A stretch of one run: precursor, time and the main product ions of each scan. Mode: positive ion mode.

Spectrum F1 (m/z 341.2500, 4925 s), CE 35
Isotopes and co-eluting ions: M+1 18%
# above 60% of base peak
323.276
# below 5%
134.988 189.026

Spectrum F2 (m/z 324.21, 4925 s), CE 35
# above 60% of base peak
268.208
# below 5%
212.139

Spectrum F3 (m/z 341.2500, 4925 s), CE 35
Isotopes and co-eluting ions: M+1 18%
# above 60% of base peak
325.321
# 5-25%
307.164
# below 5%
294.267

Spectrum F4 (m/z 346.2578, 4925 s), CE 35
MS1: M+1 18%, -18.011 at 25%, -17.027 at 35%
# above 60% of base peak
279.312 310.255 315.029 328.921
# 25-60%
168.929 183.003 189.132 211.233 213.085 235.276 293.303 297.058 310.901
# 5-25%
133.073 140.856 147.173 178.995 207.021 232.856 253.010 275.182 326.221

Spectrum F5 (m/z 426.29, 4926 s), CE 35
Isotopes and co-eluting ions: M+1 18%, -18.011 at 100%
# above 60% of base peak
407.378 408.321
# 25-60%
138.830 221.094 365.392 382.986
# 5-25%
153.149 228.149 233.160 256.080 262.053 271.237 279.170 281.288 351.335 359.014 363.309 380.287 385.196 400.135 409.138 410.384

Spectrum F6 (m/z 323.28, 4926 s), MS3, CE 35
# above 60% of base peak
305.308
# 25-60%
182.931 245.379 247.297
# 5-25%
102.788 132.752 135.109 143.140 149.207 163.097 168.992 197.154 205.071 208.979 211.184 227.388 251.483 265.348 267.379 281.106 287.334
# below 5%
295.237

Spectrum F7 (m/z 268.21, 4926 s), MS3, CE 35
# above 60% of base peak
212.068
# 5-25%
252.169

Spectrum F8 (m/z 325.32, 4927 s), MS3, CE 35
# above 60% of base peak
307.273
# 5-25%
145.023 185.178 209.349 245.639 247.259
# below 5%
156.815 166.929 171.234 180.799 194.324 283.036 289.206

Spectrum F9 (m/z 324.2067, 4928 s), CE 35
# above 60% of base peak
268.239
# below 5%
212.081

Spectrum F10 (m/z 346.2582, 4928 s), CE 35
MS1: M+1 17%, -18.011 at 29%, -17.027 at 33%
# above 60% of base peak
234.913 293.337 328.160
# 25-60%
197.229 251.189 275.152 310.265 310.958 328.918 337.901
# 5-25%
113.017 147.025 150.996 165.192 166.849 190.976 207.189 210.986 239.272 252.750 279.283 295.266

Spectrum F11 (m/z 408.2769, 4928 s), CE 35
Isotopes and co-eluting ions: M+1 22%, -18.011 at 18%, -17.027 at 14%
# above 60% of base peak
390.226
# 25-60%
196.974 271.323 336.248 341.334
# 5-25%
121.083 134.927 193.067 203.989 227.127 256.954 259.102 265.230 276.127 322.989 355.018 372.949 377.249
# below 5%
329.143

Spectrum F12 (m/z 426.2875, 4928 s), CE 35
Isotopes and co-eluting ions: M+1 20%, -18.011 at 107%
# above 60% of base peak
408.210
# 5-25%
190.945 340.186 357.368 366.162 372.912 385.295 390.476
# below 5%
389.671

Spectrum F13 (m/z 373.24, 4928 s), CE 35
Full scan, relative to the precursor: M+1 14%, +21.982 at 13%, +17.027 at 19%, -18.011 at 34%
# above 60% of base peak
355.268
# 25-60%
279.057
# 5-25%
121.098 122.957 127.968 135.098 147.038 160.994 172.883 185.163 186.952 195.957 234.123 281.078 285.143 311.175 337.311 341.781
# below 5%
176.888 306.897 312.985 326.890

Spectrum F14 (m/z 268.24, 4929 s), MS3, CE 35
# above 60% of base peak
212.152
# 5-25%
252.057

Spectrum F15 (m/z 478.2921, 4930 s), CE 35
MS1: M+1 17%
# above 60% of base peak
337.291 460.223
# below 5%
416.937

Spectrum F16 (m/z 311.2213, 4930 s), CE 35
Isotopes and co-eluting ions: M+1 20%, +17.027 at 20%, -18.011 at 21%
# above 60% of base peak
293.236
# 5-25%
275.272
# below 5%
211.154 228.910 267.275 290.982

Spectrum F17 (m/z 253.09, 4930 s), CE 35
# above 60% of base peak
235.117
# 25-60%
151.048
# 5-25%
94.930 105.111 109.064 133.146 142.012 197.181 207.026 209.221 211.175 217.072 223.074
# below 5%
225.065 237.930

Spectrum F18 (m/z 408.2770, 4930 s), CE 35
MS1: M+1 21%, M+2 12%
# above 60% of base peak
341.169 390.243
# 25-60%
355.368 359.243
# 5-25%
147.171 170.982 210.999 213.113 252.870 279.344 281.196 295.199 304.128 329.027 339.411 362.183 365.715 370.922 372.168 373.037 389.032 391.132

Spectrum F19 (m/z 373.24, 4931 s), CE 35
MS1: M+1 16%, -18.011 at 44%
# above 60% of base peak
355.225
# 25-60%
279.344
# 5-25%
130.965 187.142 197.087 265.239 272.174 283.256 363.935
# below 5%
157.017 208.969 212.240 337.394 343.004

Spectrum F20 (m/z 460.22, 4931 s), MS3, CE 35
# above 60% of base peak
263.176
# 25-60%
245.457 306.505 417.274
# 5-25%
317.327 327.121 348.104 415.126 442.507

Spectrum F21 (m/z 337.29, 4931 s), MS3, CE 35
# above 60% of base peak
175.268 319.518
# 25-60%
123.151 163.157 293.041
# 5-25%
115.199 116.870 146.911 171.339 177.245 185.152 208.942 263.129 279.182

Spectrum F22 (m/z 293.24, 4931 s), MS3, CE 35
# above 60% of base peak
275.263
# 25-60%
234.928
# 5-25%
141.143 165.060 182.808 197.138 207.268 209.280 219.048 233.167 257.017 265.368
# below 5%
122.961 139.165 151.018 156.976 163.082 217.220 250.854

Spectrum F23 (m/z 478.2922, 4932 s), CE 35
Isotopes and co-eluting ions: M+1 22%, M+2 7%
# above 60% of base peak
337.370 460.254
# 5-25%
263.052 417.152
# below 5%
328.132 442.902

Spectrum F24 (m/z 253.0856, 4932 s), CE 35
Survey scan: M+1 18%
# above 60% of base peak
151.015 235.150
# 25-60%
120.983 135.113 216.252
# 5-25%
105.013 106.982 108.860 142.042 155.192 156.105 156.927 167.034 186.073 195.155 216.888 225.273

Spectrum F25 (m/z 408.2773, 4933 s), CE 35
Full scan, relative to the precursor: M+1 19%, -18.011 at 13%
# above 60% of base peak
390.387
# 5-25%
145.941 146.974 165.174 192.964 213.072 265.276 315.377 327.113 341.274 355.285 358.379 372.721 376.653
# below 5%
297.296 313.227 359.356

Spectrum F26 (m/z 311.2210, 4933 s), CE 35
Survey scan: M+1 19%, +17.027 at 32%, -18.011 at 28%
# above 60% of base peak
293.187
# 5-25%
253.167 275.211
# below 5%
188.229

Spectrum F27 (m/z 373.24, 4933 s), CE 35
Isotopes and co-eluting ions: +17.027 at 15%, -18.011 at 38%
# above 60% of base peak
279.147 355.221
# 25-60%
197.057 265.254 356.362
# 5-25%
110.984 119.008 147.102 149.128 155.052 159.164 180.090 192.980 273.241 281.203 283.001 303.315 309.295 329.142 337.225 341.128
# below 5%
326.254

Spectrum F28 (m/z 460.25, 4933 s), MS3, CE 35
# above 60% of base peak
263.425 417.091
# 25-60%
320.558 362.374
# 5-25%
192.988 259.304 306.531 404.724

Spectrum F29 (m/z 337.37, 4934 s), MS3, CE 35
# above 60% of base peak
319.336
# 25-60%
135.293 189.087
# 5-25%
121.030 123.020 131.265 138.582 147.252 161.330 163.332 171.303 221.128 245.272 276.789 301.468 307.357

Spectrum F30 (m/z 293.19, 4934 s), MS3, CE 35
# above 60% of base peak
275.292
# 5-25%
109.078 122.918 134.784 138.801 149.102 163.294 201.269 207.329 208.774 235.304 237.378 239.141 246.903 250.837 257.417 274.652
# below 5%
92.725 155.220 177.096

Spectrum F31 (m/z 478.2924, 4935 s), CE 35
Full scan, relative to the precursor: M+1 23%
# above 60% of base peak
460.279
# 25-60%
337.392
# 5-25%
417.248
# below 5%
448.962

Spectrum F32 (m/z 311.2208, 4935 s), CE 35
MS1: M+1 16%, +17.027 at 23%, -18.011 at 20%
# above 60% of base peak
293.200
# 5-25%
275.292 290.716
# below 5%
253.174

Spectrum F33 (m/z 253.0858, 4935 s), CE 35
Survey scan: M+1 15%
# above 60% of base peak
150.995 235.260
# 5-25%
85.091 123.139 127.135 151.954 193.006 197.193 206.909 209.136 211.257 217.173 223.206 225.267 238.119
# below 5%
95.066 103.061 124.929 139.144 152.977 239.045 242.036

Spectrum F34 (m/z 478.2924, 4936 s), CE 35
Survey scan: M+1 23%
# above 60% of base peak
461.361
# 5-25%
283.216 337.147 337.795 376.287 417.725 460.740
# below 5%
265.324 322.078

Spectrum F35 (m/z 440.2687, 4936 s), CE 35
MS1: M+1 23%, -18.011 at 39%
# above 60% of base peak
404.220
# 25-60%
159.103 214.232 323.054 395.981 422.253
# 5-25%
217.178 257.139 264.811 349.801 370.218 377.846 423.226

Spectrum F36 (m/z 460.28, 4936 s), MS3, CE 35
# above 60% of base peak
179.235 263.300
# 25-60%
245.209 306.186 417.173
# 5-25%
155.111 161.044 172.921 189.112 252.815 258.232 293.284 418.203

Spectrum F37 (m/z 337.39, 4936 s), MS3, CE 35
# above 60% of base peak
123.126 156.910 307.483 319.272
# 25-60%
121.031 135.098 145.199 187.178 245.407 249.242 259.380 263.358
# 5-25%
102.983 107.065 147.175 163.135 175.274 181.082 185.240 189.234 283.316 301.449

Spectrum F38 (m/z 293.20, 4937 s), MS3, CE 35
# above 60% of base peak
251.330 275.141
# 25-60%
235.396 247.366
# 5-25%
111.023 121.173 122.999 130.891 133.167 135.060 153.067 154.892 165.199 179.153 191.034 197.276 207.185 209.233 236.766 239.274 257.260
# below 5%
215.327

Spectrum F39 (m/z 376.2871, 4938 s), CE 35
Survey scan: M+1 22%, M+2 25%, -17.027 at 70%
# above 60% of base peak
327.281 341.274
# 25-60%
359.196
# 5-25%
163.167 265.070 271.074 272.246 286.990 299.372 331.018 332.776
# below 5%
113.006 126.872 206.108 316.040 326.304 345.036

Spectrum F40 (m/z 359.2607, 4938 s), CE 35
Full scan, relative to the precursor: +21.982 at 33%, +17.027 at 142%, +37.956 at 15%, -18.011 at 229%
# above 60% of base peak
341.227
# 25-60%
251.193
# 5-25%
121.142 247.157 265.329
# below 5%
107.089 132.942 315.040 328.063

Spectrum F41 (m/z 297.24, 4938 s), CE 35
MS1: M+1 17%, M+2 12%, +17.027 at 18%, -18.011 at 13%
# above 60% of base peak
279.218
# 5-25%
197.095 239.177
# below 5%
211.034 290.250

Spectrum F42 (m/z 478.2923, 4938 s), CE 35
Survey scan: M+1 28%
# above 60% of base peak
461.319
# 25-60%
338.338 460.329
# 5-25%
337.271 375.087

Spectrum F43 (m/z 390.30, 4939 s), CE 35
# above 60% of base peak
341.346
# 5-25%
355.093 359.186 372.402

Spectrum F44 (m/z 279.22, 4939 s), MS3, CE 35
# above 60% of base peak
221.189 243.198 261.108
# 25-60%
92.860 95.106 152.911 177.052 189.177 203.211 215.147 223.166 235.083 251.298
# 5-25%
124.246 145.212 149.050 155.225 163.166 175.304 183.086 197.097 270.215

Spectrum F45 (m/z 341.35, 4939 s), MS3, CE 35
# above 60% of base peak
323.349
# 5-25%
111.043 217.032 245.337 247.094
# below 5%
103.022 135.092 142.977 146.836 163.231 241.210

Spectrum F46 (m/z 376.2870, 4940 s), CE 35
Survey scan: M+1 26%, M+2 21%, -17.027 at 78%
# above 60% of base peak
327.382 341.206
# 25-60%
358.858
# 5-25%
123.121 147.075 172.185 253.049 255.163 291.206 313.360 330.827 345.041 368.235
# below 5%
166.960 281.975 285.296 335.167

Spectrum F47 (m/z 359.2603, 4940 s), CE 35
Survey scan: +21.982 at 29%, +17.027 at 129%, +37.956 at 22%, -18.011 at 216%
# above 60% of base peak
341.351
# 5-25%
251.285 342.367
# below 5%
135.053 197.109 227.994 313.391

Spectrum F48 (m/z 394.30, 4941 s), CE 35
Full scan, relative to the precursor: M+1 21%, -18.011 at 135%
# above 60% of base peak
326.932
# 25-60%
264.703 313.054 358.197 376.353
# 5-25%
133.053 239.737 252.975 262.964 325.097 353.019 363.845 376.966

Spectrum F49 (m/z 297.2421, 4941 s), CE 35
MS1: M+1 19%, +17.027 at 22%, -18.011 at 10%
# above 60% of base peak
279.256
# 5-25%
196.999 238.917 251.100
# below 5%
152.960 253.178

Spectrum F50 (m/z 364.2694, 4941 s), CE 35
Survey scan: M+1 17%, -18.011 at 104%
# above 60% of base peak
127.112 346.228
# 25-60%
123.166 133.154 155.027 184.863 197.169 277.111 305.219 321.282 328.984 347.064
# 5-25%
119.137 136.954 138.981 237.029 237.931 239.145 298.792 319.938 323.266 354.903

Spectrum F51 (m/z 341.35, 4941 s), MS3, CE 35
# above 60% of base peak
323.211
# 25-60%
163.118 181.276
# 5-25%
135.165 149.084 173.115 225.695 233.018 246.406 251.514 255.373 298.951

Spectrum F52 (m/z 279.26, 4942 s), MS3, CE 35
# above 60% of base peak
261.311
# 25-60%
221.220
# 5-25%
82.950 107.210 120.881 135.294 146.918 159.153 178.900 182.981 189.307 191.040 201.094 203.393 233.307 237.030 243.226
# below 5%
169.216 207.548

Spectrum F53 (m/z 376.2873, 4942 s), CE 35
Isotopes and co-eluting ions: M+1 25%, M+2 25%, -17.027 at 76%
# above 60% of base peak
341.198 359.073
# 25-60%
327.320
# 5-25%
238.141 253.247 287.303 305.288 313.390 326.354 331.012 357.315 358.405
# below 5%
213.157 215.206 335.038 341.952

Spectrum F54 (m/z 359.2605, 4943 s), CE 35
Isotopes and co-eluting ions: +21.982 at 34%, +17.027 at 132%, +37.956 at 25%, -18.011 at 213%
# above 60% of base peak
341.308
# 5-25%
251.250 265.322 339.984
# below 5%
149.040 247.306

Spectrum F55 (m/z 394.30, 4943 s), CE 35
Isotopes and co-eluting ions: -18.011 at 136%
# above 60% of base peak
341.194 376.335 377.337
# 25-60%
283.321 316.291 349.174 385.151
# 5-25%
159.200 184.995 193.120 235.074 240.216 243.277 323.064 349.887 355.703 358.671

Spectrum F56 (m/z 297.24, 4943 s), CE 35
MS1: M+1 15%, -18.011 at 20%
# above 60% of base peak
279.191
# 5-25%
196.779 237.164 239.146 261.191
# below 5%
183.136 213.198 224.920 281.142

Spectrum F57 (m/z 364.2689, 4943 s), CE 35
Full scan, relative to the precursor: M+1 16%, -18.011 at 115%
# above 60% of base peak
346.197 347.111
# 25-60%
178.849 235.104 248.959 273.195
# 5-25%
144.849 183.062 194.017 219.266 253.319 277.320 297.163 305.285 313.258 320.206 335.180 347.843

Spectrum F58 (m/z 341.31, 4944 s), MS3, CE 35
# above 60% of base peak
233.357 323.371
# 5-25%
109.116 133.123 135.285 165.442 172.705 185.262 186.746 207.104 214.976 239.385 246.953 251.413

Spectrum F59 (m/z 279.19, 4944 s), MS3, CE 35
# above 60% of base peak
261.218
# 25-60%
221.207 237.201 243.278
# 5-25%
80.980 94.695 109.077 119.051 133.309 135.286 137.128 140.746 149.105 151.228 155.176 161.146 162.958 175.339 183.163 201.185 233.533 235.195

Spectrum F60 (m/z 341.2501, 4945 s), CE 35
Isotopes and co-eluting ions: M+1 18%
# above 60% of base peak
323.268
# below 5%
305.269

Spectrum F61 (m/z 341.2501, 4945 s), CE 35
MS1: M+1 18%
# above 60% of base peak
325.311
# 5-25%
307.339

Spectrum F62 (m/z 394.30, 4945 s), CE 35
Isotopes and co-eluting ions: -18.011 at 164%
# above 60% of base peak
341.203 376.333
# 25-60%
272.333 313.225 377.137 385.347
# 5-25%
151.067 166.981 223.219 306.236 311.117 323.182 335.875 347.011 359.411
# below 5%
271.223 363.272

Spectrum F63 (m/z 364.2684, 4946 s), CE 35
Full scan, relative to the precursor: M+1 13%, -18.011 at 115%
# above 60% of base peak
305.158 346.041 347.092
# 25-60%
355.306
# 5-25%
115.066 123.051 126.858 146.973 165.132 175.102 179.007 203.093 215.050 219.165 274.287 293.246 297.280 323.185 327.988 328.861
# below 5%
155.038 310.106

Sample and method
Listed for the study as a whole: food metagenome, blank sample
Mass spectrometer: LTQ-FT (Thermo Fisher Scientific)
Sample: food: Liquid milk; organism: food metagenome
Data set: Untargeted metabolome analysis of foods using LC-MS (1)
